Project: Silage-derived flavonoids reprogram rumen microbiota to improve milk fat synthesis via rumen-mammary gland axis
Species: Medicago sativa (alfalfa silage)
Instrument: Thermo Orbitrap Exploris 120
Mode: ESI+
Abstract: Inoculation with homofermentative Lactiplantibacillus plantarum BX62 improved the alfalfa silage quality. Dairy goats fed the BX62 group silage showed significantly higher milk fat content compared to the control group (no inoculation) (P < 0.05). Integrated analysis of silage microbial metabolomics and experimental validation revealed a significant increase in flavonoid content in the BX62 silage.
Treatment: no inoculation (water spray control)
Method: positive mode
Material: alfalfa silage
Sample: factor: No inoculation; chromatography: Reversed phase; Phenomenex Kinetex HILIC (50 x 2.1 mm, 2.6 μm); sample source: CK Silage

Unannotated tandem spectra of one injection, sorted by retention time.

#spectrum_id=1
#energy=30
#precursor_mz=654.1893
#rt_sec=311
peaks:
310.2824,68
465.2293,97
494.1530,221
503.2434,107
549.2865,179
550.2908,108
551.2664,67
566.2883,288
567.2919,161
575.2659,89
576.2689,68
593.2760,97
594.1693,999
594.2783,86
595.1725,213
635.2867,257
636.2905,155
654.1838,72

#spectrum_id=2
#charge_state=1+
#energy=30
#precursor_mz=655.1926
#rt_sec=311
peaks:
495.1602,66
496.1514,219
497.1537,42
508.1163,16
522.1334,39
523.1396,66
524.1443,30
539.1700,36
540.1735,16
551.2903,31
568.2939,39
594.1666,19
595.1723,290
595.2773,17
596.1681,999
597.1705,190
637.2932,58
638.2941,17

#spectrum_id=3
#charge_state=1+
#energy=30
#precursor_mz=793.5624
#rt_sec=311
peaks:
792.6044,9
793.1752,6
793.5643,999
793.9485,7

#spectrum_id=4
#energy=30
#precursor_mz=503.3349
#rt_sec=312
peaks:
69.0700,33
81.0701,25
89.0599,34
95.0857,26
107.0858,18
109.1009,23
121.1012,27
133.0865,24
133.1017,29
135.1175,18
189.1280,19
203.1796,129
309.2791,999
310.2823,87
411.3243,22
439.3186,40
457.3323,55
503.3327,23

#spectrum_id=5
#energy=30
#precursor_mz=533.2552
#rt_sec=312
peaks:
433.2434,97
434.2483,40
435.2546,78
447.2178,183
460.2246,9
461.2330,467
462.2395,36
463.2913,20
474.2445,18
475.2497,9
503.2467,35
504.2447,10
505.2605,25
506.2318,38
507.2767,167
519.2396,83
520.2494,9
533.2551,999

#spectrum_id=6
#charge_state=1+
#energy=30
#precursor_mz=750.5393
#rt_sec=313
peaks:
689.3721,19
690.3721,42
691.3784,9
717.3601,5
718.3647,16
750.5416,999

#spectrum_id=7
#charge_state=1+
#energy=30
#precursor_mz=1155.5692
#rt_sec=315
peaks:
423.3601,11
435.2542,11
447.2170,12
461.2347,16
507.2759,38
533.2531,18
535.2706,931
536.2738,184
561.2863,218
562.2896,47
593.2795,19
621.3076,999
622.3109,214

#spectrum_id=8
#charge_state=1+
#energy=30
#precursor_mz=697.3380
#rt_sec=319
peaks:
311.2946,367
312.2978,99
460.2227,90
461.2298,162
462.2354,162
463.2395,54
474.2361,53
533.2545,71
534.2584,227
535.2609,103
576.2676,48
593.2744,59
594.2783,209
595.2823,124
637.3176,77
638.3206,999
639.3237,748
640.3270,79

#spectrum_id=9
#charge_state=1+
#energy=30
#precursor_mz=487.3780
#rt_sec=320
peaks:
81.0698,248
83.0854,190
93.0700,230
95.0491,171
95.0856,253
107.0856,325
119.0856,174
121.1013,577
131.0858,178
133.1013,999
145.1008,183
147.1166,203
149.1327,295
163.1483,205
173.1325,885
191.1431,833
207.1384,224
209.1539,189

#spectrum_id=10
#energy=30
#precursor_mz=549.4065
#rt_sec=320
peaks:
61.0329,633
433.2043,72
434.2475,96
435.2546,439
436.2562,100
447.2169,227
461.2348,99
517.2602,146
520.2454,186
521.2927,999
522.2962,256

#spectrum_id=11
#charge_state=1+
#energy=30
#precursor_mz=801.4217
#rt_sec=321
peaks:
89.0495,41
116.0707,68
459.2183,132
460.2234,61
461.2326,26
492.2533,26
519.2394,50
520.2439,27
532.2464,37
533.2547,325
534.2588,72
560.2424,34
577.2451,27
592.2681,820
593.2739,421
594.2790,57
769.3973,41
801.4223,999

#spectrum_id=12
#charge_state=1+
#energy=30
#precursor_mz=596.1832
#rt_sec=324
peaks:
466.1220,17
467.1292,30
481.1457,19
493.1082,14
494.1546,164
495.1579,100
496.1567,85
508.1291,14
522.1463,20
534.1489,15
535.2592,28
550.1794,84
551.1834,16
567.1459,48
568.1907,143
569.1929,31
581.1611,16
596.1840,999

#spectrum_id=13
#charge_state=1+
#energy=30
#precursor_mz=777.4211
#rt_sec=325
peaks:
331.2638,36
387.2894,21
460.2258,20
461.2333,38
473.2309,14
517.2586,11
533.2534,50
534.2593,13
593.2762,41
643.3616,14
665.5143,38
689.3759,18
717.4011,392
718.4044,112
731.3806,12
745.3990,25
749.4202,12
777.4202,999

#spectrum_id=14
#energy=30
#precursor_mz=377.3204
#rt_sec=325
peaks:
57.0699,205
69.0699,999
81.0699,174
83.0855,261
95.0855,53
109.1013,64
123.0808,59
123.1169,46
125.1325,110
157.1014,63
179.1432,220
183.1169,76
211.1479,50
251.1797,184
252.1866,125
253.1950,136
293.2268,97
331.2639,67

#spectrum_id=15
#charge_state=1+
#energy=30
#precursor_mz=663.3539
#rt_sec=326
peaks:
459.2180,8
460.2260,16
461.2325,28
462.2368,7
473.2347,11
505.2236,7
517.2607,6
533.2551,46
534.2579,11
575.2574,10
592.2698,7
593.2751,44
594.2792,10
603.3328,276
604.3362,69
631.3305,10
635.3565,7
663.3536,999

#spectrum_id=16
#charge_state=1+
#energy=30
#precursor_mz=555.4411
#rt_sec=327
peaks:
67.0543,508
69.0699,371
79.0542,452
81.0699,924
93.0699,872
95.0856,893
105.0698,276
107.0856,824
109.1013,469
119.0856,395
121.1013,891
133.1014,412
135.1169,706
149.1327,352
277.2165,628
443.1779,440
499.2420,406
555.4362,999

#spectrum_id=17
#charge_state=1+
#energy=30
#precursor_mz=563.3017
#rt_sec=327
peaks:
433.1990,7
434.2538,7
435.2551,33
447.2153,20
461.2337,13
507.2751,10
517.2601,14
534.2601,11
535.2930,70
536.2961,15
563.3017,999

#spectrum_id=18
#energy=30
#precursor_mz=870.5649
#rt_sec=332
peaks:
459.2172,59
460.2245,24
461.2327,17
492.2520,14
505.2202,14
519.2382,24
532.2479,12
533.2528,733
561.2497,11
565.2801,14
577.2441,11
592.2681,389
593.2729,999

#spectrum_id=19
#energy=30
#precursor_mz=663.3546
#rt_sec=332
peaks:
327.0783,54
383.1407,200
384.1436,23
439.2035,496
440.2068,62
461.2320,32
495.2658,999
496.2693,157
533.2553,56
535.2701,25
551.3286,525
552.3318,92
593.2765,39
603.3329,426
604.3362,116
607.3910,430
608.3943,97
663.3465,721

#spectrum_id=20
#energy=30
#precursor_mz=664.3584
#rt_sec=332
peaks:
327.0779,68
383.1410,234
384.1438,64
439.2035,520
440.2071,203
461.2325,37
495.2658,999
496.2694,442
497.2715,34
533.2546,35
551.3286,522
552.3319,298
603.3326,222
604.3362,235
605.3387,32
607.3907,392
608.3943,265
664.3494,428

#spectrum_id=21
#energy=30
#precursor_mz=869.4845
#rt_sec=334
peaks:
459.2180,135
460.2256,60
461.2336,25
492.2523,38
505.2206,32
519.2390,135
520.2465,52
531.2389,147
532.2484,34
533.2545,699
534.2584,35
548.2765,23
560.2435,24
591.2603,128
592.2676,539
593.2755,999
594.2784,79
869.4842,95

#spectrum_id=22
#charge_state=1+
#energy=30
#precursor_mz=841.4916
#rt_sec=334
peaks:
460.2267,21
461.2324,33
533.2571,42
534.2583,26
535.2674,52
562.2520,20
593.2737,64
735.4628,259
736.4673,83
753.4664,31
763.4590,220
764.4583,68
780.4563,24
781.4639,55
791.4534,55
823.4800,999
824.4835,360
841.4883,389

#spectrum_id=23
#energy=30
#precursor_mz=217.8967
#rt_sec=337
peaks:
217.1045,999
217.1594,905
218.1088,356
218.2132,490
219.1741,448
219.2104,403
469.0217,486
698.3594,442
1004.2316,418

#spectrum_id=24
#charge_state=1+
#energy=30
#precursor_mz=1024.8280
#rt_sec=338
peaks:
107.0855,13
109.1012,48
121.1011,22
123.1169,32
133.1013,14
135.1168,15
137.1325,16
147.1167,12
169.0262,37
239.2370,20
263.2369,25
313.2740,13
573.4865,34
574.4914,58
575.5031,999
576.5066,199

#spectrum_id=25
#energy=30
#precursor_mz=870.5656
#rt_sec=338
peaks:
459.2172,61
460.2246,25
461.2324,18
492.2520,15
505.2202,13
519.2383,26
532.2478,12
533.2528,744
561.2492,11
565.2799,14
577.2440,12
592.2679,386
593.2729,999

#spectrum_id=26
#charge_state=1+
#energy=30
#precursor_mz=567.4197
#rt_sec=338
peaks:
81.0698,556
93.0700,481
95.0855,541
105.0698,391
107.0856,568
109.1013,502
119.0855,744
121.1012,668
123.1171,494
131.0856,251
133.1013,498
135.1165,364
145.1012,586
147.1172,414
157.1010,436
159.1171,328
171.1165,270
567.4159,999

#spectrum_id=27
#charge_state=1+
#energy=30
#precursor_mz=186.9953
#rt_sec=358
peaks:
104.9922,999
105.9956,12
163.0184,11

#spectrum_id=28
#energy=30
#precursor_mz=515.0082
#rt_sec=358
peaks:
104.9923,773
186.9953,999
187.9991,25
268.9985,977
270.0017,43
351.0034,16

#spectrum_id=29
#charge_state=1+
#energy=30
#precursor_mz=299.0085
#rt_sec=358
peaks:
60.0445,22
62.9819,25
104.9921,45
118.9713,24
132.9874,10
133.9828,17
134.0187,34
135.0029,999
136.0066,19
167.0081,70
181.0244,17
186.9960,11
217.0061,11
280.2639,18
299.0127,39

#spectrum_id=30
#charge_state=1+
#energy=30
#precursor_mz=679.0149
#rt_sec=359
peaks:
104.9923,327
128.9531,11
186.9954,658
187.9991,15
268.9985,999
270.0010,44
351.0019,70
433.0053,193
434.0065,12
515.0071,21

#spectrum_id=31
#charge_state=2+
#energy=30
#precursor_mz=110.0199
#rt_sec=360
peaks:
77.5004,88
77.9988,939
78.9990,61
86.5056,94
87.0040,999
88.0042,379
89.0082,76
89.5067,852
90.0084,56
90.5069,138
98.0141,91
98.5120,460
99.5123,355
110.0201,304
113.9637,238
118.5278,61
131.9744,96
154.9901,62
